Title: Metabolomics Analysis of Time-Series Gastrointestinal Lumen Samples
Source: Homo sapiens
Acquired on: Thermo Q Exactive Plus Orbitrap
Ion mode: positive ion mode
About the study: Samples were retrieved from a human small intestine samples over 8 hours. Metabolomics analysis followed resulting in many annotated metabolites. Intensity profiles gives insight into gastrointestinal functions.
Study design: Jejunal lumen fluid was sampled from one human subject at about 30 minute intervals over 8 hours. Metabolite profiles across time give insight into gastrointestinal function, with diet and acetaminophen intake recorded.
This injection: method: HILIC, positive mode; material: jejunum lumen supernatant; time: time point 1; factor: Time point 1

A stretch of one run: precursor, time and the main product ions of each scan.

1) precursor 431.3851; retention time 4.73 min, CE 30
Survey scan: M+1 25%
m/e: 95.0860; 118.9402; 173.1329; 350.2415
I(rel): 95; 78; 100; 89

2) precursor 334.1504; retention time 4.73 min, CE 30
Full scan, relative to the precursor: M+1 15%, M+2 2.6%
m/e: 55.9335; 73.6654; 79.4263; 109.0287; 120.6609; 123.7354; 168.5173; 200.4904; 334.1493
I(rel): 17; 21; 18; 35; 18; 19; 18; 30; 100

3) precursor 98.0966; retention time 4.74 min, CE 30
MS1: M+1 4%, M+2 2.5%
m/e: 50.9215; 98.0967
I(rel): 1; 100

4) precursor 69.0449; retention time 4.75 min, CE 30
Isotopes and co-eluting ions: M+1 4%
m/e: 69.0449
I(rel): 100

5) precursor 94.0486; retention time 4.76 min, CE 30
m/e: 53.0390; 67.0545; 79.0418
I(rel): 75; 100; 75

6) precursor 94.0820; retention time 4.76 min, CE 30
m/e: 53.0390; 67.0544; 79.0419
I(rel): 79; 100; 84

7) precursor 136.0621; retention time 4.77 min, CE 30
m/e: 119.0355; 136.0621
I(rel): 2; 100

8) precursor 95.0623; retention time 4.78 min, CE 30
m/e: 54.0424; 68.0578; 80.0450
I(rel): 72; 90; 100

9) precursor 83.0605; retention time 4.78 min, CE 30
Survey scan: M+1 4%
m/e: 56.0499; 83.0605
I(rel): 2; 100

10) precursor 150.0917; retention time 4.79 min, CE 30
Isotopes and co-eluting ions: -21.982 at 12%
m/e: 62.0896; 81.9355; 132.0009; 150.0918
I(rel): 1; 1; 1; 100

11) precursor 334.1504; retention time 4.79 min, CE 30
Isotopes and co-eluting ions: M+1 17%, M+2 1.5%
m/e: 79.0453; 109.0286; 116.0201; 334.1479
I(rel): 21; 48; 21; 100

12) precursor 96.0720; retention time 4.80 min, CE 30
m/e: 69.2806; 69.8556; 91.2786; 96.0719
I(rel): 1; 1; 1; 100

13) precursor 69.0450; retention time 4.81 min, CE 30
m/e: 69.0449
I(rel): 100

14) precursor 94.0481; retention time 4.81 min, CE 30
m/e: 53.0390; 67.0545; 79.0418
I(rel): 75; 100; 75

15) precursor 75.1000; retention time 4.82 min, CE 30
m/e: 75.0999
I(rel): 100

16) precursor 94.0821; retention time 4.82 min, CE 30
m/e: 53.0390; 67.0544; 79.0419
I(rel): 87; 100; 88

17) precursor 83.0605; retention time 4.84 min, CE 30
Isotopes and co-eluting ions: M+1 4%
m/e: 56.0499; 83.0605
I(rel): 2; 100

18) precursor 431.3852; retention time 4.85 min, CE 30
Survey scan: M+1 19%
m/e: 81.0702; 95.0859; 107.0855; 110.9283; 228.1963; 320.2276
I(rel): 98; 88; 86; 74; 100; 72

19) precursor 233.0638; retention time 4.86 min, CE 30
m/e: 54.0363; 78.9164; 87.9465; 115.0757; 142.9962; 160.0224; 162.8923; 163.0864; 170.0469; 216.0861; 233.0638
I(rel): 2; 2; 2; 2; 8; 11; 1; 1; 2; 6; 100

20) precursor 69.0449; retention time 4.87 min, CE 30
m/e: 69.0449
I(rel): 100

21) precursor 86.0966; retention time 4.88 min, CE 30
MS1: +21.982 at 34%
m/e: 86.0602; 86.0966
I(rel): 5; 100

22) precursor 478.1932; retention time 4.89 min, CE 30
m/e: 109.0287; 182.8522; 207.0665; 235.0591; 443.9085; 478.1936
I(rel): 100; 20; 21; 63; 23; 37

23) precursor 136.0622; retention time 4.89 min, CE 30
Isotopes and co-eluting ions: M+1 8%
m/e: 119.0354; 136.0622
I(rel): 2; 100

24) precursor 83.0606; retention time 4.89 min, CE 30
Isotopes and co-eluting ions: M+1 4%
m/e: 56.0499; 83.0606
I(rel): 2; 100

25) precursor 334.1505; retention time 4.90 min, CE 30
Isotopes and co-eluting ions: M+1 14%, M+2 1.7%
m/e: 79.2401; 120.5670; 127.3533; 130.3439; 159.7632; 161.4022; 203.8716; 214.9164; 334.1466
I(rel): 19; 20; 18; 19; 24; 18; 20; 17; 100

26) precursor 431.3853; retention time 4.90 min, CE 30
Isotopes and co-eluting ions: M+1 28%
m/e: 67.0546; 81.0703; 95.0856; 141.8607
I(rel): 46; 100; 43; 25

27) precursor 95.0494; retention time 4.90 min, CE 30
m/e: 67.0545
I(rel): 100

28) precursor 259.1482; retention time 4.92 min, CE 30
m/e: 73.9972; 84.0319; 128.9329; 177.8541; 245.9413
I(rel): 83; 88; 100; 82; 99

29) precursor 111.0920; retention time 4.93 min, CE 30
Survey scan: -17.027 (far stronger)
m/e: 70.0653; 111.0920
I(rel): 22; 100

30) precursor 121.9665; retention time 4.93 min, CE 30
m/e: 79.0544; 81.0701; 107.0731
I(rel): 100; 48; 48

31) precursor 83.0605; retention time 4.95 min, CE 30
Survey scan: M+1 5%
m/e: 56.0499; 83.0605
I(rel): 2; 100

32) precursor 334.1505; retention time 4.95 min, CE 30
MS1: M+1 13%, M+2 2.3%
m/e: 73.0609; 109.0287; 127.0390; 215.1288; 334.1479
I(rel): 27; 44; 29; 37; 100

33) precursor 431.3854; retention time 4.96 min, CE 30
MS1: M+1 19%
m/e: 51.0131; 108.4344; 110.4243; 356.6267; 383.1056
I(rel): 85; 85; 79; 80; 100

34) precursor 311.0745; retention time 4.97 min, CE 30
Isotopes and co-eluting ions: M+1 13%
m/e: 251.0536; 311.0746
I(rel): 3; 100

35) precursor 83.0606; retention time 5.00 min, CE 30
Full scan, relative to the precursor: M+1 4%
m/e: 56.0499; 83.0606
I(rel): 2; 100

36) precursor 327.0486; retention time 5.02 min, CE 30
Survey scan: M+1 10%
m/e: 79.1116; 98.9847; 125.0508; 327.0456
I(rel): 13; 31; 13; 100

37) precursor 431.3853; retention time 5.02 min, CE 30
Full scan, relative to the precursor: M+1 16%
m/e: 55.0366; 56.0851; 81.0703; 106.8443; 144.1891; 204.2283; 332.3296
I(rel): 68; 69; 100; 68; 73; 86; 74

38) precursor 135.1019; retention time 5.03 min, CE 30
m/e: 68.3596
I(rel): 100

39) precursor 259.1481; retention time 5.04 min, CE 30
m/e: 59.0784; 77.8897; 112.8508; 135.9601
I(rel): 79; 100; 85; 98

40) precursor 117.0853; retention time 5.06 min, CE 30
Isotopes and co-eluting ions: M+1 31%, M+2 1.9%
m/e: 75.0636; 89.0903; 107.1010; 117.0853
I(rel): 1; 10; 3; 100

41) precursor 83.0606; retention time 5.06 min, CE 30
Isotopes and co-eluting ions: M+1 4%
m/e: 56.0498; 83.0605
I(rel): 3; 100

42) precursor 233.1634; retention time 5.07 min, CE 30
m/e: 117.0853; 142.9963; 160.0233; 216.0865
I(rel): 100; 1; 2; 2

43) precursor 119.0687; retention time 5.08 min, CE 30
m/e: 91.0545; 95.0494; 96.0525; 119.0691
I(rel): 25; 9; 49; 100

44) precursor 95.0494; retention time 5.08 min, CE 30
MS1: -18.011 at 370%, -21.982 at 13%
m/e: 67.0544; 95.0495
I(rel): 17; 100

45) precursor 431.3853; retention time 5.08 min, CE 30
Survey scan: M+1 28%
m/e: 70.9156; 73.9267; 85.0292; 128.1699; 136.8225; 406.8428
I(rel): 76; 70; 100; 92; 90; 93

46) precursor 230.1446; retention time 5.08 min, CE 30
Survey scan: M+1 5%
m/e: 114.0665; 117.0853; 230.1420
I(rel): 98; 100; 26

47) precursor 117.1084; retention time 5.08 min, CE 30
m/e: 75.0634; 89.0903; 107.1012
I(rel): 12; 100; 10

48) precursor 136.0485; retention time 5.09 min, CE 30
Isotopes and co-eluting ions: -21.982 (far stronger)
m/e: 136.0218; 136.0620; 136.0758; 136.1124
I(rel): 56; 100; 46; 92

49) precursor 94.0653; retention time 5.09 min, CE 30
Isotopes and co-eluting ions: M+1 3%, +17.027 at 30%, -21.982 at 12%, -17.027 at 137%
m/e: 79.0417; 94.0654
I(rel): 1; 100

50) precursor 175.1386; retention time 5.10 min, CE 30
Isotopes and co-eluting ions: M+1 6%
m/e: 59.0607; 116.1454; 117.0851; 151.9406
I(rel): 100; 1; 6; 1

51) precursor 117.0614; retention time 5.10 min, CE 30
m/e: 75.0633; 89.0903; 107.1010; 117.0599
I(rel): 12; 100; 13; 7
